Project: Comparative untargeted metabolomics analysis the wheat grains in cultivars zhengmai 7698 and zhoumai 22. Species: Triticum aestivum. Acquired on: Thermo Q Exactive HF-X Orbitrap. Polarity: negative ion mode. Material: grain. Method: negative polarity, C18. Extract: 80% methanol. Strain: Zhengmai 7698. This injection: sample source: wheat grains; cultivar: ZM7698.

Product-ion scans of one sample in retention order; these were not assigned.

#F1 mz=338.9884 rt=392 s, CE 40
{"msms": [[116.9961, 21], [202.9924, 31], [214.8582, 35], [214.8851, 30], [238.9964, 23], [240.9933, 20], [250.9928, 49], [252.9884, 27], [259.0023, 28], [271.0039, 21], [278.9917, 91], [290.9851, 92], [298.9925, 100], [318.9902, 86]]}

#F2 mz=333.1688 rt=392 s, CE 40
{"msms": [[178.9922, 8], [215.1539, 14], [216.9892, 13], [244.9876, 8], [247.1703, 32], [252.9937, 10], [264.9941, 21], [266.9857, 20], [273.0009, 14], [289.1786, 16], [292.9913, 17], [312.9978, 24], [315.1581, 100], [333.1682, 66]]}

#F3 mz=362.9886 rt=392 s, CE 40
{"msms": [[130.9824, 29], [158.9776, 64], [216.9916, 17], [217.8933, 22], [226.9683, 26], [228.9897, 25], [256.9839, 24], [262.9914, 22], [266.9897, 16], [283.0005, 34], [302.9920, 100], [314.9923, 21], [322.9913, 99], [342.9928, 79]]}

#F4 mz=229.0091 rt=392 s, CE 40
{"msms": [[92.9946, 14], [140.9946, 8], [142.9916, 9], [160.9763, 6], [161.0013, 22], [178.9916, 8], [180.9913, 4], [181.0101, 11], [188.9965, 33], [208.9853, 7], [209.0031, 35], [211.1340, 9], [214.9724, 12], [229.0126, 100]]}

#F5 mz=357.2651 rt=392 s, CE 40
{"msms": [[92.9948, 6], [116.9950, 6], [214.8045, 13], [240.9885, 10], [266.9854, 13], [268.9831, 14], [276.9938, 13], [288.9886, 9], [290.9858, 7], [296.9972, 16], [313.2751, 16], [316.9904, 31], [336.9981, 26], [357.2650, 100]]}

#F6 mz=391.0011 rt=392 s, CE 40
{"msms": [[216.9923, 10], [262.9976, 11], [264.9882, 17], [266.9866, 25], [283.0038, 10], [286.9924, 14], [300.9980, 12], [302.9921, 35], [304.9902, 10], [311.0010, 12], [330.9891, 36], [350.9954, 46], [371.0010, 43], [391.0024, 100]]}

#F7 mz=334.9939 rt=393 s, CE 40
{"msms": [[178.9921, 17], [214.9104, 27], [216.9893, 24], [218.9900, 14], [226.9921, 18], [228.9891, 50], [244.9829, 14], [246.9999, 18], [264.9906, 15], [266.9856, 75], [274.9921, 24], [294.9863, 64], [295.0093, 14], [314.9937, 100]]}

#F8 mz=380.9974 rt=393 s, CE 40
{"msms": [[92.9956, 12], [214.8320, 28], [228.9892, 16], [252.9937, 19], [264.9941, 16], [272.9949, 14], [280.9895, 16], [290.9851, 21], [292.9917, 12], [300.9988, 38], [320.9950, 35], [340.9925, 79], [361.0002, 44], [381.0030, 100]]}

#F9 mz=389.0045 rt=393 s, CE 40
{"msms": [[92.9947, 16], [214.8464, 47], [252.9892, 27], [280.9888, 18], [288.9947, 27], [302.9914, 11], [304.9875, 13], [308.9976, 24], [321.0008, 12], [328.9927, 44], [340.9899, 15], [348.9901, 50], [368.9966, 45], [389.0013, 100]]}

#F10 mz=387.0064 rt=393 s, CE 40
{"msms": [[112.9845, 29], [202.9945, 21], [214.9945, 72], [238.9928, 26], [240.9886, 29], [266.9922, 21], [278.9907, 31], [290.9851, 30], [300.9954, 31], [306.9891, 29], [307.0084, 27], [326.9933, 85], [346.9898, 83], [366.9936, 100]]}

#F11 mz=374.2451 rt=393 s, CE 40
{"msms": [[102.9557, 5], [214.9902, 12], [228.9913, 2], [232.1083, 5], [289.1834, 2], [290.1890, 2], [293.9922, 2], [300.9865, 3], [314.9871, 2], [334.0031, 2], [353.9978, 3], [354.9908, 3], [358.0129, 4], [374.2450, 100]]}

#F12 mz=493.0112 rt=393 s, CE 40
{"msms": [[112.9856, 29], [213.8519, 21], [213.8883, 67], [213.9285, 18], [276.9923, 21], [326.9881, 14], [328.9987, 13], [372.9981, 16], [392.9911, 31], [412.9962, 21], [433.0019, 39], [453.0052, 43], [472.9971, 47], [493.0111, 100]]}

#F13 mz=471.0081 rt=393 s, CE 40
{"msms": [[68.9949, 15], [274.9977, 15], [278.9884, 15], [300.9924, 33], [314.9894, 17], [350.9908, 22], [362.9929, 17], [366.9834, 15], [370.9937, 23], [390.9872, 43], [411.0019, 34], [430.9886, 36], [450.9991, 53], [471.0112, 100]]}

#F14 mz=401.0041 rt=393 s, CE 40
{"msms": [[216.9889, 18], [252.9884, 17], [264.9893, 26], [290.9913, 21], [292.9896, 17], [301.0009, 25], [312.9969, 15], [315.1583, 24], [320.9958, 35], [333.1690, 26], [340.9919, 68], [360.9991, 50], [380.9920, 54], [401.0045, 100]]}

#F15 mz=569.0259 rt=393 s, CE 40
{"msms": [[66.9143, 23], [70.9931, 21], [172.9567, 24], [204.9903, 29], [300.9960, 100], [352.9979, 26], [364.9876, 96], [384.9931, 53], [405.0000, 59], [425.0066, 57], [529.0170, 51], [549.0137, 37], [569.0270, 94]]}

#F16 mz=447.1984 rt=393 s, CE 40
{"msms": [[112.9845, 14], [146.9603, 44], [174.9554, 100], [213.8974, 7], [213.9238, 15], [242.9435, 42], [300.9843, 6], [310.9311, 6], [311.2225, 8], [366.9970, 6], [379.2085, 13], [386.9908, 7], [406.9882, 10], [426.9950, 11]]}

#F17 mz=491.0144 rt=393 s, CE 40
{"msms": [[112.9852, 39], [300.9887, 100], [307.0032, 36], [314.9904, 40], [342.9842, 38], [362.9929, 32], [364.9874, 32], [366.9843, 45], [390.9982, 55], [411.0020, 69], [423.2400, 35], [431.0009, 61], [450.9924, 90], [471.0077, 83]]}

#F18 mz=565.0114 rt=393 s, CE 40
{"msms": [[89.0240, 86], [92.9952, 88], [112.9850, 92], [202.9951, 64], [228.9894, 79], [300.9998, 95], [305.8624, 65], [320.9978, 91], [341.0027, 96], [361.0130, 100], [381.0244, 67], [401.0257, 68], [484.9969, 70], [545.0145, 92]]}

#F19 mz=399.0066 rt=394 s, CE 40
{"msms": [[202.9950, 7], [240.9925, 10], [252.9886, 14], [268.9882, 9], [271.0023, 8], [290.9912, 29], [298.9988, 12], [302.9918, 10], [318.9874, 34], [330.9885, 10], [338.9947, 43], [358.9912, 41], [378.9986, 43], [399.0038, 100]]}

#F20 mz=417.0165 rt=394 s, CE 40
{"msms": [[214.0320, 85], [214.0576, 25], [240.9879, 31], [252.9931, 24], [288.9882, 50], [290.9854, 59], [301.0014, 34], [316.9923, 31], [328.9921, 27], [336.9975, 50], [349.2060, 23], [356.9895, 59], [376.9952, 100], [396.9927, 87]]}

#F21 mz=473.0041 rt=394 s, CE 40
{"msms": [[240.9897, 14], [276.9919, 15], [301.0052, 22], [326.9895, 13], [328.9809, 32], [348.9948, 23], [353.0014, 13], [364.9869, 12], [368.9998, 14], [392.9890, 25], [412.9968, 35], [433.0015, 30], [452.9996, 39], [472.9989, 100]]}

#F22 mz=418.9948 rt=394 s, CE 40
{"msms": [[216.9914, 18], [252.9922, 20], [264.9933, 27], [266.9905, 25], [268.9867, 18], [290.9907, 33], [302.9910, 24], [318.9885, 31], [330.9883, 26], [338.9950, 63], [350.9930, 24], [358.9911, 71], [378.9930, 100], [399.0014, 87]]}

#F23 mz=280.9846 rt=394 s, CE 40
{"msms": [[116.9946, 13], [164.9980, 6], [166.9921, 10], [194.9871, 9], [200.9987, 7], [204.9892, 18], [215.8008, 15], [216.9890, 10], [221.0030, 10], [232.9830, 22], [240.9885, 67], [252.9882, 9], [261.0005, 39], [280.9883, 100]]}

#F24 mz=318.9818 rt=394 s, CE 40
{"msms": [[112.9845, 32], [116.9946, 27], [154.9916, 31], [168.9883, 21], [202.9923, 26], [204.9890, 30], [232.9840, 42], [238.9966, 29], [250.9930, 32], [254.9854, 19], [258.9997, 30], [278.9915, 100], [290.9847, 39], [298.9979, 89]]}

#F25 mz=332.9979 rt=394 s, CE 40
{"msms": [[214.9112, 18], [216.9888, 18], [228.9899, 9], [244.9872, 10], [247.1701, 28], [252.9936, 13], [264.9885, 25], [266.9856, 25], [272.9985, 13], [289.1791, 13], [292.9900, 21], [312.9978, 35], [315.1581, 100], [332.9974, 67]]}

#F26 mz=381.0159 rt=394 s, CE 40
{"msms": [[92.9955, 18], [228.9891, 22], [252.9928, 26], [264.9886, 19], [266.9911, 20], [272.9949, 19], [280.9883, 20], [290.9906, 27], [300.9967, 50], [312.2267, 27], [313.2372, 28], [320.9951, 57], [340.9925, 100], [360.9989, 78]]}

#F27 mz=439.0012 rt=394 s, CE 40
{"msms": [[215.9780, 63], [216.9917, 13], [264.9949, 21], [266.9889, 14], [300.9872, 17], [302.9921, 23], [330.9853, 13], [338.9958, 29], [358.9885, 32], [371.2516, 16], [378.9956, 48], [399.0032, 52], [419.0057, 51], [439.0070, 100]]}

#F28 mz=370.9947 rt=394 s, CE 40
{"msms": [[92.9954, 21], [214.9953, 19], [216.9890, 29], [262.9922, 23], [264.9889, 27], [266.9894, 22], [271.0026, 21], [283.0027, 19], [290.9914, 29], [300.9959, 33], [302.9841, 60], [310.9953, 35], [330.9888, 66], [350.9949, 100]]}

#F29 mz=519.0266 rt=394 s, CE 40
{"msms": [[99.0444, 51], [110.9754, 45], [112.9856, 40], [178.9495, 50], [300.9712, 35], [301.0074, 46], [314.9918, 100], [334.9986, 79], [355.0019, 72], [375.0107, 86], [395.0150, 38], [418.9939, 48], [479.0171, 62], [499.0111, 87]]}

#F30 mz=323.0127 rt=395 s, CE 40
{"msms": [[92.9947, 14], [116.9947, 15], [166.9915, 14], [214.9907, 24], [215.0101, 18], [215.0351, 15], [216.9890, 72], [234.9984, 21], [254.9897, 35], [262.9920, 35], [282.9859, 82], [283.0156, 22], [302.9924, 100], [305.2169, 14]]}

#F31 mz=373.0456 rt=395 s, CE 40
{"msms": [[174.9556, 16], [208.9761, 32], [216.9889, 19], [225.0078, 58], [264.9887, 28], [266.9872, 31], [284.9967, 13], [292.9821, 25], [312.9897, 30], [332.9963, 33], [352.9817, 45], [357.0144, 100], [358.9921, 13], [373.0458, 26]]}

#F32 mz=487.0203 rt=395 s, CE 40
{"msms": [[57.0334, 66], [99.0438, 46], [213.8123, 85], [213.8387, 74], [301.0062, 31], [302.9912, 39], [322.9938, 50], [338.9948, 29], [343.0054, 37], [363.0109, 35], [427.0001, 35], [447.0069, 42], [466.9987, 52], [487.0166, 100]]}

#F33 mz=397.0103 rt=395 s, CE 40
{"msms": [[214.0861, 100], [240.9885, 37], [268.9892, 26], [288.9951, 51], [290.9865, 94], [300.9872, 28], [309.0011, 28], [316.9925, 51], [328.9900, 30], [329.2333, 57], [336.9994, 57], [351.2166, 58], [356.9896, 93], [376.9980, 99]]}

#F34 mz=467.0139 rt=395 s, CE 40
{"msms": [[96.9600, 50], [290.9908, 45], [300.9893, 77], [302.9912, 49], [322.9948, 31], [338.9921, 30], [340.9842, 37], [343.0034, 28], [358.9936, 26], [366.9909, 34], [386.9993, 66], [406.9922, 100], [427.0001, 88], [446.9962, 74]]}

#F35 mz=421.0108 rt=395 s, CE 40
{"msms": [[148.9563, 36], [214.1071, 71], [264.9939, 16], [266.9904, 20], [312.9962, 17], [314.9935, 17], [320.9950, 22], [340.9945, 43], [352.9939, 20], [353.2405, 17], [361.0049, 33], [380.9953, 36], [401.0013, 41], [421.0061, 100]]}

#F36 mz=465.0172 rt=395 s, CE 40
{"msms": [[96.9590, 46], [152.9968, 23], [214.9003, 100], [280.9876, 15], [288.9925, 15], [290.9904, 25], [300.9884, 32], [321.0007, 22], [345.0016, 16], [364.9940, 28], [384.9977, 24], [404.9898, 42], [424.9995, 30], [445.0037, 48]]}

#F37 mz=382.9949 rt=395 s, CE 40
{"msms": [[110.9747, 25], [214.2212, 37], [214.2475, 12], [228.9927, 11], [247.0029, 12], [266.9849, 20], [282.9993, 16], [300.9966, 14], [302.9924, 41], [314.9925, 27], [322.9924, 40], [342.9926, 46], [363.0010, 45], [382.9919, 100]]}

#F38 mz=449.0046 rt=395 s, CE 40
{"msms": [[112.9860, 18], [214.8580, 14], [214.8831, 62], [264.9939, 19], [292.9878, 13], [300.9920, 32], [302.9922, 19], [340.9889, 13], [348.9997, 19], [368.9942, 29], [388.9962, 39], [409.0028, 36], [429.0045, 41], [449.0111, 100]]}

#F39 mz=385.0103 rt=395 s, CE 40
{"msms": [[112.9845, 100], [180.9724, 16], [214.8672, 2], [248.9603, 15], [276.9941, 3], [278.9855, 4], [304.9922, 2], [324.9970, 5], [344.9899, 4], [364.9947, 7]]}

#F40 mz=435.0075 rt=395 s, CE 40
{"msms": [[214.1667, 84], [214.1933, 78], [240.9924, 32], [278.9894, 29], [288.9944, 32], [290.9908, 42], [300.9952, 61], [326.9857, 69], [328.9915, 59], [346.9992, 38], [354.9910, 60], [374.9954, 100], [394.9902, 94], [414.9999, 99]]}

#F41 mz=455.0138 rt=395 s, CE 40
{"msms": [[112.9844, 35], [214.9471, 100], [240.9909, 25], [290.9863, 55], [301.0038, 28], [310.9968, 30], [326.9853, 34], [328.9881, 18], [331.0029, 29], [354.9897, 35], [374.9962, 54], [394.9878, 42], [414.9974, 54], [435.0038, 53]]}

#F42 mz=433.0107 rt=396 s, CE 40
{"msms": [[240.9882, 26], [276.9928, 19], [284.9785, 18], [300.9845, 18], [304.9901, 19], [306.9865, 20], [324.9956, 18], [332.9967, 24], [352.9928, 51], [364.9897, 19], [372.9978, 35], [392.9869, 55], [412.9982, 54], [433.0088, 100]]}

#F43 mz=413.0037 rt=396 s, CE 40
{"msms": [[214.9711, 41], [240.9932, 12], [264.9885, 18], [276.9946, 16], [292.9896, 11], [300.9967, 12], [302.9923, 12], [306.9871, 13], [312.9958, 17], [332.9955, 25], [352.9939, 43], [372.9981, 37], [393.0009, 38], [413.0054, 100]]}

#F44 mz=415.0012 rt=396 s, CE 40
{"msms": [[215.2154, 19], [215.2417, 33], [240.9892, 24], [259.0027, 15], [290.9907, 15], [300.9843, 15], [314.9929, 24], [326.9916, 30], [328.9810, 19], [334.9874, 27], [354.9914, 35], [374.9973, 46], [394.9987, 43], [415.0023, 100]]}

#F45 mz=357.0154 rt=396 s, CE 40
{"msms": [[213.7509, 15], [213.7768, 36], [240.9889, 32], [266.9871, 38], [268.9884, 26], [276.9944, 36], [288.9949, 27], [290.9859, 20], [296.9957, 38], [300.9839, 15], [313.2802, 12], [316.9913, 72], [336.9992, 69], [357.0156, 100]]}

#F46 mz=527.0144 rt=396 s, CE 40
{"msms": [[55.9235, 14], [112.9857, 23], [266.7996, 15], [271.0033, 19], [301.0150, 16], [314.9900, 20], [333.0003, 14], [358.9924, 14], [394.7220, 18], [446.9981, 27], [467.0114, 34], [487.0110, 44], [507.0013, 35], [527.0107, 100]]}

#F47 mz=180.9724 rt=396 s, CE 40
{"msms": [[59.0126, 4], [68.9946, 4], [71.0128, 4], [89.0231, 5], [101.0232, 7], [112.9845, 100], [132.9898, 2], [160.9853, 3], [161.0019, 3], [166.0263, 3]]}

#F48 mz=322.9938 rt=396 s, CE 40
{"msms": [[92.9956, 13], [214.9913, 17], [215.8968, 16], [216.9888, 65], [234.9989, 24], [242.9868, 19], [254.9902, 35], [255.0830, 14], [262.9927, 36], [277.0614, 15], [282.9862, 76], [283.0155, 27], [302.9929, 100], [305.2178, 19]]}

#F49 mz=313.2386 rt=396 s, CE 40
{"msms": [[169.1226, 5], [178.9939, 1], [214.9184, 3], [216.9913, 1], [244.9874, 1], [252.9882, 3], [264.9934, 2], [272.9991, 3], [292.9916, 2], [293.0072, 2], [295.2279, 12], [300.9887, 1], [311.2266, 1], [313.2385, 100]]}

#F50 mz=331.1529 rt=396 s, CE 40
{"msms": [[151.0755, 20], [184.0734, 6], [205.0864, 7], [240.1375, 6], [244.9836, 6], [250.9971, 7], [263.1654, 13], [271.0024, 7], [285.1483, 11], [287.1633, 22], [290.9920, 28], [310.9963, 14], [313.1425, 37], [331.1576, 100]]}

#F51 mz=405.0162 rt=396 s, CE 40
{"msms": [[228.9915, 19], [240.9901, 39], [268.9872, 20], [276.9883, 40], [278.9851, 42], [290.9911, 21], [296.9997, 24], [301.0105, 30], [304.9895, 28], [316.9920, 23], [324.9965, 72], [344.9904, 65], [364.9962, 100], [385.0036, 89]]}

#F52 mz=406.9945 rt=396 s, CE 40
{"msms": [[240.9919, 19], [252.9919, 19], [266.9894, 18], [290.9857, 39], [298.9963, 17], [301.0038, 18], [307.0073, 19], [318.9796, 32], [326.9937, 63], [338.9941, 26], [340.9891, 17], [346.9907, 72], [366.9933, 96], [387.0007, 100]]}

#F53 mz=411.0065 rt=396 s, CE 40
{"msms": [[116.9955, 14], [214.0706, 100], [262.9938, 12], [264.9936, 22], [274.9978, 12], [283.0018, 14], [301.0003, 35], [302.9852, 65], [322.9968, 20], [330.9887, 48], [340.9916, 20], [350.9942, 81], [370.9923, 73], [390.9893, 98]]}

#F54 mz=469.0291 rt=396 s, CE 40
{"msms": [[112.9854, 48], [264.9928, 45], [278.9875, 26], [284.9989, 32], [300.9998, 55], [302.9892, 33], [305.0048, 31], [325.0114, 28], [348.9951, 28], [368.9950, 27], [388.9861, 56], [408.9912, 71], [428.9994, 62], [448.9965, 100]]}

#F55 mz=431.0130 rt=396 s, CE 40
{"msms": [[130.9835, 22], [158.9776, 60], [226.9685, 38], [264.9926, 34], [282.9972, 44], [300.9964, 36], [302.9916, 52], [314.9900, 27], [330.9890, 42], [342.9901, 29], [350.9951, 72], [370.9896, 61], [390.9955, 100], [411.0017, 88]]}

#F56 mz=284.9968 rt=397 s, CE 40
{"msms": [[120.9622, 11], [148.9566, 20], [154.9931, 8], [176.9978, 9], [178.9921, 44], [216.9890, 64], [217.1524, 23], [224.9992, 11], [236.9991, 7], [244.9879, 72], [245.0127, 8], [264.9945, 100], [268.9421, 15], [284.9999, 89]]}

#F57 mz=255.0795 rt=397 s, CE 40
{"msms": [[59.0127, 18], [68.9952, 5], [92.9945, 21], [166.9937, 7], [175.1122, 15], [178.9944, 6], [183.0577, 15], [194.9896, 14], [206.9897, 6], [214.9929, 28], [215.7666, 14], [223.0315, 6], [235.0001, 25], [255.0795, 100]]}

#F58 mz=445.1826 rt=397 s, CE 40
{"msms": [[112.9846, 100], [185.1189, 28], [209.1181, 33], [288.9940, 23], [290.9903, 24], [309.2114, 24], [324.9968, 23], [331.1501, 43], [331.1902, 49], [364.9927, 40], [377.1983, 61], [384.9909, 37], [404.9975, 58], [425.0052, 51]]}

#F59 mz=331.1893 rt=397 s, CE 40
{"msms": [[151.0756, 53], [184.0739, 20], [205.0868, 23], [207.1003, 34], [214.2632, 38], [231.1002, 18], [240.1366, 18], [263.1655, 41], [271.0011, 17], [285.1476, 32], [287.1634, 62], [290.9917, 77], [310.9914, 44], [313.1426, 100]]}

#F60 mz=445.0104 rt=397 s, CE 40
{"msms": [[112.9846, 89], [209.1206, 23], [214.2419, 31], [290.9907, 21], [300.9924, 25], [309.2119, 21], [331.1490, 35], [331.1926, 44], [364.9944, 46], [377.1976, 56], [384.9899, 35], [404.9921, 50], [425.0066, 45], [445.0077, 100]]}

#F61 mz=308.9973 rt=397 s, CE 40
{"msms": [[57.0333, 9], [99.0803, 53], [151.0390, 9], [151.0755, 10], [152.0832, 22], [185.1175, 72], [207.1388, 6], [209.1178, 100], [209.1566, 27], [252.1003, 5], [265.1804, 6], [288.9886, 5], [291.1962, 34], [308.9961, 8]]}

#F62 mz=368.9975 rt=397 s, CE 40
{"msms": [[164.9268, 26], [215.0324, 26], [215.0587, 15], [240.9930, 19], [252.9886, 15], [268.9872, 10], [280.9897, 12], [288.9953, 28], [300.9944, 29], [309.0003, 29], [328.9921, 68], [340.9916, 11], [348.9981, 57], [368.9983, 100]]}

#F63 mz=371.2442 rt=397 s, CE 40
{"msms": [[59.0126, 24], [215.0828, 9], [215.1091, 12], [216.9886, 9], [262.9980, 8], [264.9886, 9], [283.0042, 8], [290.9933, 14], [302.9917, 23], [310.9980, 14], [322.9987, 8], [330.9897, 27], [350.9955, 35], [371.2440, 100]]}

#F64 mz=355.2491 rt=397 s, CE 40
{"msms": [[213.1854, 17], [226.9920, 19], [228.9887, 37], [240.9887, 16], [244.9836, 16], [247.0006, 19], [264.9895, 20], [266.9844, 57], [274.9931, 29], [294.9835, 40], [311.2604, 16], [314.9836, 100], [334.9899, 62], [355.2503, 100]]}

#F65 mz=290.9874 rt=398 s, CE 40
{"msms": [[112.9841, 7], [121.1013, 37], [125.0961, 17], [154.9918, 11], [202.9922, 14], [204.9889, 33], [207.1386, 29], [223.0009, 12], [230.9857, 10], [240.9886, 12], [250.9932, 24], [270.9833, 17], [271.0092, 16], [290.9910, 100]]}

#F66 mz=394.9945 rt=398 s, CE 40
{"msms": [[102.9476, 66], [146.9377, 81], [190.9279, 74], [214.7869, 72], [240.9900, 39], [268.9837, 35], [286.9984, 22], [306.9874, 36], [314.9931, 71], [326.9842, 36], [330.9862, 28], [334.9954, 65], [354.9944, 80], [374.9983, 100]]}

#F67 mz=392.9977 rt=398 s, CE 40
{"msms": [[68.9951, 14], [112.9845, 18], [216.9919, 15], [264.9882, 26], [266.9853, 31], [276.9937, 13], [285.0009, 13], [292.9895, 18], [312.9964, 28], [332.9951, 30], [347.1536, 100], [352.9939, 54], [373.0008, 54], [393.0009, 94]]}

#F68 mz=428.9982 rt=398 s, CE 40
{"msms": [[221.1544, 31], [236.1060, 29], [264.9931, 13], [290.9905, 13], [293.1803, 16], [300.9899, 23], [302.9849, 21], [340.9825, 28], [348.9922, 21], [361.1631, 41], [368.9886, 37], [388.9883, 42], [409.0032, 46], [429.0045, 100]]}

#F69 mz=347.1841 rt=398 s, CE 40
{"msms": [[213.7771, 21], [235.2070, 6], [238.9917, 6], [240.9888, 15], [258.9994, 6], [278.9841, 15], [279.0592, 9], [286.9973, 5], [300.9823, 5], [303.1946, 8], [306.9854, 31], [319.1924, 4], [326.9922, 29], [347.1877, 100]]}

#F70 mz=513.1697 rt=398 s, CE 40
{"msms": [[99.0814, 18], [104.9539, 19], [112.9845, 100], [209.1179, 32], [240.9331, 14], [301.0006, 49], [309.2128, 25], [331.1897, 47], [377.1945, 68], [412.9985, 16], [433.0018, 21], [452.9980, 19], [473.0109, 27], [493.0051, 31]]}

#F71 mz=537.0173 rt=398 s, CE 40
{"msms": [[61.9630, 22], [61.9669, 20], [112.9856, 49], [301.0102, 45], [352.9897, 72], [372.9961, 56], [393.0013, 53], [413.0058, 43], [436.9965, 41], [457.0167, 27], [477.0006, 58], [497.0092, 56], [517.0138, 56], [537.0156, 100]]}

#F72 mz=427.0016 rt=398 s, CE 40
{"msms": [[112.9846, 36], [252.9911, 11], [290.9914, 29], [300.9798, 30], [318.9882, 20], [326.9951, 28], [338.9939, 23], [340.9866, 12], [346.9920, 33], [358.9989, 17], [366.9929, 38], [387.0002, 43], [406.9960, 52], [427.0039, 100]]}

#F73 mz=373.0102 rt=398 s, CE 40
{"msms": [[146.9602, 17], [174.9556, 21], [208.9757, 32], [216.9887, 25], [225.0081, 47], [264.9937, 30], [266.9865, 44], [292.9891, 26], [304.9136, 17], [304.9912, 15], [312.9963, 35], [332.9963, 40], [352.9947, 57], [357.0141, 100]]}

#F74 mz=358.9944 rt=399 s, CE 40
{"msms": [[202.9949, 19], [209.1323, 20], [215.2308, 55], [240.9930, 18], [250.9921, 22], [252.9884, 23], [254.9902, 15], [268.9871, 13], [271.0007, 25], [290.9917, 87], [298.9997, 29], [318.9882, 100], [338.9954, 98], [342.9701, 16]]}

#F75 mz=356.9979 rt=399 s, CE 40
{"msms": [[116.9961, 18], [213.9702, 79], [240.9885, 40], [248.9992, 17], [266.9877, 41], [268.9887, 49], [276.9946, 52], [288.9950, 37], [290.9859, 33], [296.9960, 68], [300.9843, 21], [309.0022, 18], [316.9919, 100], [336.9994, 98]]}

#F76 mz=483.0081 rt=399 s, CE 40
{"msms": [[116.9962, 31], [240.9918, 35], [288.9934, 31], [290.9904, 60], [299.0142, 33], [301.0139, 31], [338.9896, 31], [347.1848, 100], [358.9955, 46], [383.0039, 44], [402.9958, 65], [423.0019, 74], [442.9974, 97], [463.0069, 84]]}

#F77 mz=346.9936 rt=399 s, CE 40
{"msms": [[190.9935, 6], [215.8801, 20], [235.2075, 10], [238.9948, 8], [240.9894, 23], [259.0019, 8], [266.9917, 7], [278.9842, 29], [286.9977, 10], [298.9976, 6], [303.1936, 11], [306.9857, 48], [326.9923, 48], [346.9916, 100]]}

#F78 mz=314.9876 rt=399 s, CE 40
{"msms": [[110.9749, 28], [178.9924, 25], [214.2364, 29], [214.2628, 22], [216.9892, 21], [226.9924, 19], [228.9891, 50], [244.9835, 26], [246.9992, 28], [266.9857, 100], [274.9982, 31], [294.9859, 93], [296.2314, 30], [300.9928, 14]]}

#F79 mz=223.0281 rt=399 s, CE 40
{"msms": [[74.9896, 8], [93.0003, 3], [116.9946, 2], [149.0087, 8], [154.9922, 2], [179.1449, 1], [182.9875, 3], [183.0055, 1], [202.9950, 5], [203.0136, 1], [206.9968, 4], [223.0280, 100]]}

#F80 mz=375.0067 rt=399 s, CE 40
{"msms": [[102.9557, 83], [112.9847, 23], [215.2741, 28], [240.9903, 27], [274.9974, 24], [289.1840, 26], [306.9883, 23], [307.1922, 36], [314.9927, 96], [326.9866, 25], [329.1735, 70], [334.9890, 69], [354.9917, 100], [359.0125, 37]]}

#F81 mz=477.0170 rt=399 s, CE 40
{"msms": [[92.9954, 37], [264.9933, 45], [288.9941, 46], [300.9816, 26], [302.9873, 32], [326.9904, 45], [350.9975, 29], [352.9973, 31], [356.9979, 30], [376.9951, 100], [396.9997, 96], [417.0015, 79], [437.0070, 97], [456.9948, 98]]}

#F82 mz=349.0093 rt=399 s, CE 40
{"msms": [[92.9953, 11], [175.0417, 16], [196.9862, 11], [214.2718, 42], [240.9928, 33], [242.9856, 36], [252.9925, 15], [268.9893, 38], [278.9890, 12], [282.9868, 14], [288.9952, 68], [300.9961, 39], [308.9958, 58], [328.9923, 100]]}

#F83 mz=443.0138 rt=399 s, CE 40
{"msms": [[102.9558, 100], [110.9756, 17], [112.9859, 52], [214.2401, 19], [238.9322, 47], [259.0023, 16], [306.9231, 15], [314.9940, 39], [334.9977, 18], [342.9909, 40], [362.9959, 55], [382.9956, 60], [402.9973, 82], [423.0017, 54]]}

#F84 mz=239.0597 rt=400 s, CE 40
{"msms": [[74.9897, 5], [91.0210, 8], [102.9557, 15], [139.0394, 3], [149.0090, 3], [154.0627, 9], [167.1439, 3], [190.9939, 5], [195.1386, 33], [218.9894, 6], [222.9930, 3], [223.0045, 3], [223.0281, 100], [239.0622, 3]]}

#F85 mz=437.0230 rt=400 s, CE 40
{"msms": [[164.9284, 21], [214.2136, 100], [252.9930, 20], [272.9998, 23], [288.9933, 20], [290.9857, 32], [300.9999, 30], [326.9935, 18], [336.9902, 31], [356.9950, 42], [369.2289, 44], [376.9970, 61], [396.9918, 59], [416.9956, 60]]}

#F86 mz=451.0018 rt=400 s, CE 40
{"msms": [[110.9758, 45], [214.9841, 90], [215.0105, 84], [264.9934, 42], [302.9923, 41], [314.9921, 51], [326.9920, 46], [342.9877, 45], [346.9993, 41], [350.9954, 52], [370.9972, 58], [390.9932, 100], [411.0007, 93], [431.0022, 100]]}

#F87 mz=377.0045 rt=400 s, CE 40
{"msms": [[80.9640, 18], [99.0804, 30], [185.1178, 45], [209.1180, 64], [214.9853, 13], [240.9888, 13], [290.9862, 15], [291.1970, 16], [295.2288, 13], [309.2073, 80], [316.9928, 13], [331.1900, 100], [336.9999, 16], [356.9889, 17]]}

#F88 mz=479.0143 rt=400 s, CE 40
{"msms": [[214.1083, 92], [214.1345, 49], [264.9923, 20], [300.9960, 49], [310.9967, 15], [330.9869, 18], [350.9915, 19], [352.9877, 19], [378.9847, 15], [398.9996, 36], [418.9996, 39], [439.0057, 32], [458.9957, 60], [479.0116, 100]]}

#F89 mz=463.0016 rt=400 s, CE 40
{"msms": [[102.9480, 14], [146.9394, 20], [152.9963, 15], [190.9299, 21], [214.1051, 40], [290.9889, 15], [300.9859, 19], [314.9885, 15], [362.9954, 21], [383.0003, 28], [402.9959, 35], [422.9967, 38], [443.0021, 33], [463.0003, 100]]}

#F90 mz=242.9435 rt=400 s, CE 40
{"msms": [[118.9652, 14], [146.9602, 70], [160.9761, 3], [174.9554, 100], [194.9866, 3], [202.9927, 4], [223.0012, 4]]}

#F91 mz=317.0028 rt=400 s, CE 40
{"msms": [[112.9845, 100], [180.9725, 12], [228.9878, 2], [248.9644, 3], [256.9882, 3], [276.9948, 4], [296.9957, 4]]}
